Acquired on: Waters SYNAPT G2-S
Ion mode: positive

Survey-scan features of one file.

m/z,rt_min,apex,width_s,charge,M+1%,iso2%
194.138,0.76,4.5e2,7,-,-,-
145.101,0.76,4.5e2,22,-,-,-
397.264,0.76,4.5e2,9,-,-,-
910.695,0.76,4.5e2,6,-,-,-
365.266,0.76,4.2e2,16,-,-,-
458.270,0.76,3.9e2,16,-,-,-
479.278,0.78,4.5e2,7,-,-,-
131.930,0.78,4.4e2,13,-,-,-
882.758,0.78,4.3e2,19,-,-,-
138.963,0.78,4.2e2,14,-,-,-
220.111,0.78,3.9e2,22,-,-,-
158.040,0.79,4.7e2,51,-,-,-
917.691,0.79,4.2e2,20,-,-,-
703.488,0.79,4.1e2,13,-,-,-
708.559,0.79,4.0e2,5,-,-,-
97.101,0.79,3.4e2,10,-,-,-
379.216,0.79,2.9e2,6,-,-,-
191.142,0.83,4.7e2,34,-,-,-
293.176,0.83,4.6e2,9,-,-,-
140.118,0.83,4.1e2,28,-,-,-
605.347,0.83,3.7e2,21,-,-,-
219.054,0.83,3.7e2,13,-,-,-
83.085,0.83,3.4e2,11,-,-,-
82.014,0.83,3.2e2,6,-,-,-
922.712,0.85,4.7e2,11,-,-,-
899.722,0.85,4.6e2,23,-,-,-
349.180,0.85,4.3e2,12,-,-,-
368.423,0.85,4.1e2,21,-,-,-
262.861,0.85,4.0e2,42,-,-,-
600.373,0.85,3.7e2,6,-,-,-
230.141,0.85,2.9e2,16,-,-,-
81.070,0.86,4.4e2,11,-,-,-
257.151,0.88,4.4e2,9,-,-,-
337.106,0.88,3.6e2,5,-,-,-
116.976,0.88,3.3e2,16,-,-,-
429.089,0.88,2.3e2,9,-,-,-
872.737,0.90,3.8e2,18,-,-,-
1001.677,0.90,3.5e2,6,-,-,-
719.527,0.90,3.4e2,7,-,-,-
327.225,0.91,4.5e2,9,-,-,-
432.279,0.91,4.2e2,40,-,-,-
841.637,0.91,4.0e2,12,-,-,-
281.098,0.91,3.7e2,9,-,-,-
240.235,0.91,3.4e2,6,-,-,-
122.020,0.91,3.1e2,9,-,-,-
703.502,0.93,4.0e2,10,-,-,-
253.139,0.93,3.5e2,12,-,-,-
337.232,0.93,3.3e2,7,-,-,-
563.501,0.93,2.9e2,11,-,-,-
323.224,0.95,3.8e2,9,-,-,-
193.159,0.95,3.7e2,14,-,-,-
114.962,0.95,3.7e2,16,-,-,-
237.221,0.95,3.0e2,15,-,-,-
187.147,0.98,4.0e2,21,-,-,-
831.686,0.98,3.2e2,10,-,-,-
279.157,1.00,4.7e2,15,-,-,-
379.222,1.00,4.6e2,13,-,-,-
411.144,1.00,4.2e2,7,-,-,-
491.281,1.00,4.0e2,8,-,-,-
857.746,1.00,3.2e2,18,-,-,-
332.330,1.02,4.6e2,29,-,-,-
113.107,1.02,3.8e2,20,-,-,-
503.306,1.02,3.5e2,10,-,-,-
843.677,1.03,4.2e2,20,-,-,-
815.646,1.03,3.9e2,17,-,-,-
883.763,1.03,3.6e2,14,-,-,-
149.132,1.03,3.5e2,13,-,-,-
263.235,1.03,3.4e2,7,-,-,-
872.717,1.03,3.4e2,18,-,-,-
270.915,1.03,3.4e2,6,-,-,-
127.073,1.03,3.0e2,25,-,-,-
168.955,1.03,2.8e2,11,-,-,-
388.390,1.05,3.6e2,10,-,-,-
571.415,1.05,3.6e2,13,-,-,-
703.491,1.05,3.4e2,10,-,-,-
172.152,1.05,2.9e2,9,-,-,-
520.330,1.07,4.8e2,21,-,-,-
307.186,1.07,4.6e2,22,-,-,-
803.649,1.07,4.4e2,5,-,-,-
829.667,1.07,4.4e2,8,-,-,-
458.278,1.07,4.1e2,26,-,-,-
177.090,1.07,2.6e2,11,-,-,-
733.531,1.09,4.5e2,13,-,-,-
236.170,1.09,4.0e2,9,-,-,-
482.369,1.09,3.5e2,14,-,-,-
917.682,1.09,3.3e2,8,-,-,-
186.899,1.09,3.2e2,4,-,-,-
125.083,1.09,3.1e2,7,-,-,-
797.609,1.09,3.1e2,14,-,-,-
327.205,1.09,3.0e2,8,-,-,-
455.338,1.10,4.7e2,23,-,-,-
659.473,1.10,4.5e2,22,-,-,-
91.054,1.10,4.4e2,38,-,-,-
924.761,1.10,3.1e2,17,-,-,-
1002.691,1.10,2.9e2,11,-,-,-
219.210,1.14,3.4e2,27,-,-,-
337.207,1.14,3.4e2,17,-,-,-
573.487,1.14,3.1e2,8,-,-,-
748.549,1.14,2.9e2,10,-,-,-
909.705,1.16,4.1e2,16,-,-,-
524.465,1.17,4.3e2,17,-,-,-
195.121,1.17,4.0e2,9,-,-,-
917.699,1.17,3.9e2,17,-,-,-
531.348,1.17,2.9e2,12,-,-,-
203.106,1.17,2.8e2,24,-,-,-
891.688,1.19,4.6e2,26,1,76,-
937.723,1.19,4.4e2,16,-,-,-
90.977,1.19,4.2e2,22,-,-,-
83.085,1.19,3.9e2,4,-,-,-
233.077,1.19,3.6e2,10,-,-,-
451.287,1.19,3.4e2,10,-,-,-
213.112,1.19,3.2e2,13,-,-,-
385.231,1.21,3.6e2,7,-,-,-
164.117,1.21,3.1e2,12,-,-,-
283.261,1.22,4.6e2,30,-,-,-
347.222,1.22,4.1e2,13,-,-,-
581.256,1.22,4.1e2,17,-,-,-
399.321,1.22,3.8e2,14,-,-,-
145.100,1.22,3.8e2,11,-,-,-
576.490,1.22,2.3e2,10,-,-,-
615.490,1.24,4.6e2,12,-,-,-
81.070,1.24,4.5e2,15,-,-,-
870.711,1.24,3.8e2,12,-,-,-
175.132,1.24,3.8e2,43,-,-,-
919.733,1.24,3.6e2,13,-,-,-
70.065,1.26,4.4e2,19,-,-,-
924.738,1.26,4.2e2,26,-,-,-
831.665,1.26,4.0e2,7,-,-,-
747.547,1.26,3.6e2,8,-,-,-
137.082,1.29,4.6e2,10,-,-,-
411.306,1.29,4.4e2,7,-,-,-
601.502,1.29,4.2e2,10,-,-,-
664.457,1.29,3.4e2,13,-,-,-
520.320,1.29,3.2e2,9,-,-,-
136.059,1.29,2.9e2,9,-,-,-
451.274,1.31,4.0e2,14,-,-,-
565.512,1.33,4.6e2,16,-,-,-
165.113,1.33,4.5e2,9,-,-,-
139.099,1.33,3.2e2,15,-,-,-
845.688,1.34,4.6e2,27,-,-,-
910.696,1.34,4.2e2,21,-,-,-
524.473,1.34,3.7e2,19,-,-,-
365.273,1.34,3.7e2,6,-,-,-
857.749,1.34,3.5e2,13,-,-,-
247.241,1.34,3.4e2,14,-,-,-
615.450,1.34,3.1e2,10,-,-,-
270.278,1.36,4.6e2,23,-,-,-
385.165,1.36,4.6e2,25,-,-,-
571.417,1.36,4.4e2,19,-,-,-
874.768,1.36,4.2e2,7,-,-,-
163.148,1.36,3.2e2,13,-,-,-
746.517,1.38,4.4e2,10,-,-,-
172.152,1.38,3.9e2,10,-,-,-
140.118,1.38,3.8e2,17,-,-,-
268.909,1.38,3.1e2,9,-,-,-
564.356,1.40,4.5e2,28,-,-,-
327.225,1.40,4.5e2,12,-,-,-
921.739,1.40,4.4e2,5,-,-,-
195.123,1.40,4.0e2,7,-,-,-
831.673,1.40,3.4e2,8,-,-,-
551.624,1.40,3.0e2,7,-,-,-
282.278,1.41,3.5e2,11,-,-,-
151.921,1.41,3.4e2,6,-,-,-
187.095,1.41,3.3e2,22,-,-,-
132.003,1.41,2.8e2,21,-,-,-
192.123,1.45,4.6e2,18,-,-,-
109.101,1.45,4.1e2,55,-,-,-
449.253,1.45,3.9e2,9,-,-,-
163.039,1.45,3.7e2,13,-,-,-
135.081,1.45,3.7e2,12,-,-,-
411.306,1.45,3.6e2,7,-,-,-
415.259,1.45,3.5e2,14,-,-,-
185.114,1.45,3.4e2,10,-,-,-
872.709,1.45,3.4e2,21,-,-,-
177.164,1.45,3.2e2,21,-,-,-
111.968,1.47,4.6e2,57,-,-,-
379.220,1.47,4.5e2,8,-,-,-
372.345,1.47,4.5e2,11,-,-,-
874.784,1.47,4.4e2,24,-,-,-
182.962,1.47,4.3e2,14,-,-,-
145.101,1.47,3.4e2,17,-,-,-
229.271,1.47,3.2e2,9,-,-,-
600.504,1.48,4.2e2,21,-,-,-
279.156,1.48,3.6e2,18,-,-,-
261.109,1.48,3.6e2,12,-,-,-
703.484,1.48,3.0e2,12,-,-,-
539.372,1.50,4.6e2,12,-,-,-
349.060,1.50,4.5e2,20,-,-,-
116.975,1.50,3.7e2,36,-,-,-
914.725,1.50,3.5e2,22,-,-,-
137.082,1.50,3.5e2,12,-,-,-
187.149,1.50,3.2e2,14,-,-,-
187.002,1.50,3.0e2,8,-,-,-
381.168,1.50,2.9e2,10,-,-,-
179.130,1.52,4.5e2,7,-,-,-
854.729,1.52,4.1e2,6,-,-,-
221.152,1.52,3.8e2,5,-,-,-
157.045,1.52,3.6e2,20,-,-,-
925.674,1.52,3.2e2,9,-,-,-
293.174,1.52,3.1e2,16,-,-,-
635.367,1.52,2.7e2,10,-,-,-
111.079,1.53,4.6e2,60,-,-,-
411.133,1.53,4.5e2,7,-,-,-
277.178,1.53,4.2e2,9,-,-,-
367.334,1.53,4.1e2,16,-,-,-
191.141,1.53,3.9e2,10,-,-,-
114.091,1.53,3.4e2,15,-,-,-
843.679,1.55,4.6e2,30,-,-,-
230.139,1.55,4.2e2,7,-,-,-
868.681,1.55,4.1e2,17,-,-,-
522.592,1.55,3.3e2,11,-,-,-
935.711,1.55,3.3e2,12,-,-,-
124.965,1.57,4.6e2,15,-,-,-
169.088,1.57,4.5e2,52,-,-,-
209.154,1.57,3.6e2,17,-,-,-
388.391,1.57,3.5e2,10,-,-,-
254.867,1.57,3.4e2,24,-,-,-
659.488,1.57,3.3e2,25,-,-,-
878.724,1.60,4.7e2,41,-,-,-
307.186,1.60,4.7e2,17,-,-,-
329.218,1.60,3.9e2,13,-,-,-
581.256,1.60,3.3e2,9,-,-,-
761.577,1.60,3.2e2,7,-,-,-
332.334,1.60,2.9e2,12,-,-,-
93.974,1.60,2.8e2,9,-,-,-
551.623,1.62,3.6e2,8,-,-,-
186.182,1.62,3.1e2,8,-,-,-
851.707,1.62,2.7e2,9,-,-,-
220.933,1.64,4.2e2,25,-,-,-
121.101,1.64,4.1e2,50,-,-,-
928.699,1.64,3.6e2,8,-,-,-
220.111,1.65,4.5e2,35,-,-,-
913.730,1.65,4.2e2,14,-,-,-
432.274,1.65,3.4e2,11,-,-,-
796.596,1.65,3.3e2,10,-,-,-
213.112,1.65,3.1e2,7,-,-,-
281.177,1.65,2.9e2,7,-,-,-
148.086,1.67,4.4e2,40,-,-,-
114.965,1.67,4.1e2,19,-,-,-
661.502,1.67,4.1e2,6,-,-,-
841.661,1.67,3.9e2,22,-,-,-
127.073,1.67,3.2e2,14,-,-,-
227.128,1.67,3.0e2,9,-,-,-
180.111,1.67,2.7e2,11,-,-,-
520.328,1.69,4.7e2,45,-,-,-
923.753,1.69,4.5e2,18,-,-,-
282.219,1.69,4.5e2,7,-,-,-
158.040,1.69,4.1e2,59,-,-,-
602.522,1.69,4.0e2,10,-,-,-
619.523,1.69,3.7e2,10,-,-,-
122.019,1.71,3.6e2,8,-,-,-
183.192,1.71,3.5e2,18,-,-,-
182.962,1.71,2.7e2,12,-,-,-
469.351,1.72,4.7e2,44,-,-,-
261.111,1.72,4.5e2,16,-,-,-
339.342,1.72,4.4e2,29,-,-,-
855.745,1.72,4.2e2,22,-,-,-
635.483,1.72,3.7e2,15,-,-,-
666.635,1.72,3.7e2,12,-,-,-
614.057,1.72,3.0e2,16,-,-,-
430.240,1.76,4.2e2,23,-,-,-
575.110,1.76,3.8e2,9,-,-,-
151.921,1.76,3.5e2,12,-,-,-
137.082,1.76,3.3e2,5,-,-,-
213.160,1.76,3.0e2,11,-,-,-
495.437,1.78,4.4e2,9,-,-,-
856.746,1.78,4.1e2,11,1,76,-
577.494,1.78,3.8e2,9,-,-,-
233.081,1.78,3.7e2,10,-,-,-
273.167,1.78,3.2e2,8,-,-,-
920.718,1.79,4.7e2,14,-,-,-
817.655,1.79,4.5e2,15,-,-,-
1001.684,1.79,4.1e2,37,-,-,-
573.483,1.79,4.0e2,24,-,-,-
282.278,1.79,3.9e2,13,-,-,-
117.070,1.79,3.6e2,9,-,-,-
121.065,1.79,3.5e2,13,-,-,-
430.391,1.79,3.0e2,10,-,-,-
909.682,1.81,4.6e2,18,-,-,-
579.523,1.81,4.5e2,5,-,-,-
593.339,1.81,4.3e2,10,-,-,-
220.936,1.81,4.1e2,8,-,-,-
74.096,1.81,4.0e2,36,-,-,-
123.117,1.81,3.5e2,9,-,-,-
245.226,1.81,2.9e2,14,-,-,-
520.332,1.83,4.5e2,31,-,-,-
602.516,1.83,4.5e2,43,-,-,-
365.265,1.83,4.3e2,9,-,-,-
211.145,1.83,4.0e2,12,-,-,-
186.900,1.83,3.9e2,15,-,-,-
81.070,1.83,3.8e2,12,-,-,-
803.641,1.83,3.7e2,16,-,-,-
112.965,1.83,3.7e2,9,-,-,-
831.678,1.83,3.6e2,7,-,-,-
432.278,1.83,3.5e2,9,-,-,-
621.367,1.83,3.1e2,8,-,-,-
481.261,1.83,3.1e2,9,-,-,-
881.717,1.83,2.9e2,12,-,-,-
293.178,1.83,2.6e2,8,-,-,-
599.494,1.84,4.7e2,10,-,-,-
526.386,1.84,4.5e2,6,-,-,-
563.501,1.86,4.1e2,17,-,-,-
337.234,1.86,3.8e2,11,-,-,-
491.284,1.86,2.8e2,11,-,-,-
843.674,1.88,4.7e2,10,-,-,-
917.682,1.88,4.7e2,16,-,-,-
905.744,1.88,4.4e2,7,-,-,-
570.427,1.88,4.0e2,9,-,-,-
116.975,1.88,3.8e2,10,-,-,-
321.203,1.88,3.8e2,10,-,-,-
903.726,1.88,3.3e2,8,-,-,-
149.082,1.91,4.3e2,26,-,-,-
442.291,1.91,4.2e2,17,-,-,-
164.119,1.91,3.9e2,22,-,-,-
113.107,1.91,3.8e2,47,-,-,-
273.165,1.91,3.5e2,13,-,-,-
575.079,1.91,3.1e2,14,-,-,-
139.098,1.91,3.0e2,10,-,-,-
167.129,1.91,2.9e2,10,-,-,-
885.675,1.91,2.9e2,12,-,-,-
97.991,1.93,4.2e2,50,-,-,-
937.719,1.93,4.0e2,9,-,-,-
349.185,1.93,3.6e2,7,-,-,-
668.611,1.93,3.5e2,12,-,-,-
245.136,1.93,2.5e2,10,-,-,-
853.707,1.95,4.4e2,6,-,-,-
228.201,1.95,4.2e2,8,-,-,-
262.862,1.95,3.6e2,8,-,-,-
247.240,1.95,3.6e2,10,-,-,-
115.964,1.95,3.4e2,10,-,-,-
157.045,1.95,3.2e2,6,-,-,-
666.633,1.95,2.7e2,9,-,-,-
219.136,1.95,2.6e2,8,-,-,-
413.286,1.96,4.1e2,14,-,-,-
516.420,1.96,4.0e2,5,-,-,-
892.685,1.96,3.4e2,8,-,-,-
150.027,1.96,2.5e2,10,-,-,-
761.562,1.98,4.2e2,38,-,-,-
251.161,1.98,3.7e2,20,-,-,-
789.628,1.98,3.6e2,10,-,-,-
236.169,1.98,3.1e2,11,-,-,-
227.129,1.98,3.0e2,9,-,-,-
803.651,1.98,2.7e2,14,-,-,-
565.359,2.00,4.7e2,14,-,-,-
551.329,2.00,4.7e2,22,-,-,-
841.645,2.00,4.6e2,13,-,-,-
614.454,2.00,4.6e2,17,-,-,-
538.491,2.00,4.0e2,19,-,-,-
145.101,2.02,4.5e2,60,-,-,-
449.256,2.02,4.1e2,11,-,-,-
90.976,2.02,4.1e2,54,-,-,-
843.688,2.02,3.9e2,17,-,-,-
178.108,2.02,3.7e2,15,-,-,-
471.215,2.02,3.7e2,12,-,-,-
385.172,2.02,3.3e2,24,-,-,-
663.458,2.02,3.3e2,8,-,-,-
117.069,2.02,2.9e2,11,-,-,-
659.492,2.02,2.8e2,9,-,-,-
186.185,2.03,4.7e2,13,-,-,-
509.458,2.03,4.5e2,21,-,-,-
209.151,2.03,4.3e2,10,-,-,-
211.145,2.03,3.5e2,9,-,-,-
283.263,2.03,2.6e2,8,-,-,-
368.421,2.07,4.5e2,9,-,-,-
921.698,2.07,4.1e2,22,-,-,-
140.118,2.07,3.5e2,38,-,-,-
151.922,2.07,3.4e2,11,-,-,-
249.183,2.09,3.6e2,8,-,-,-
439.340,2.09,3.2e2,8,-,-,-
173.132,2.09,3.2e2,11,-,-,-
166.959,2.09,3.1e2,11,-,-,-
139.097,2.09,2.8e2,9,-,-,-
619.402,2.10,4.7e2,6,-,-,-
703.540,2.10,4.6e2,17,-,-,-
691.474,2.10,4.6e2,7,-,-,-
175.148,2.10,4.4e2,57,-,-,-
133.086,2.10,4.3e2,39,-,-,-
796.594,2.10,4.2e2,11,-,-,-
125.082,2.10,4.0e2,19,-,-,-
803.639,2.12,4.2e2,27,-,-,-
437.232,2.12,3.7e2,18,-,-,-
447.343,2.12,3.7e2,11,-,-,-
196.002,2.12,3.2e2,22,-,-,-
579.534,2.14,3.5e2,32,-,-,-
429.294,2.14,3.1e2,4,-,-,-
415.246,2.14,2.6e2,10,-,-,-
457.289,2.15,4.7e2,13,-,-,-
455.314,2.15,4.5e2,15,-,-,-
841.666,2.15,4.3e2,7,-,-,-
668.615,2.15,4.1e2,13,-,-,-
121.064,2.15,3.7e2,17,-,-,-
397.378,2.15,3.7e2,10,-,-,-
917.699,2.15,3.4e2,7,-,-,-
258.278,2.15,3.1e2,12,-,-,-
266.173,2.15,2.3e2,8,-,-,-
881.729,2.17,4.7e2,20,-,-,-
141.071,2.17,4.1e2,38,-,-,-
564.351,2.17,3.8e2,25,-,-,-
503.297,2.17,3.5e2,16,-,-,-
884.666,2.17,2.9e2,14,-,-,-
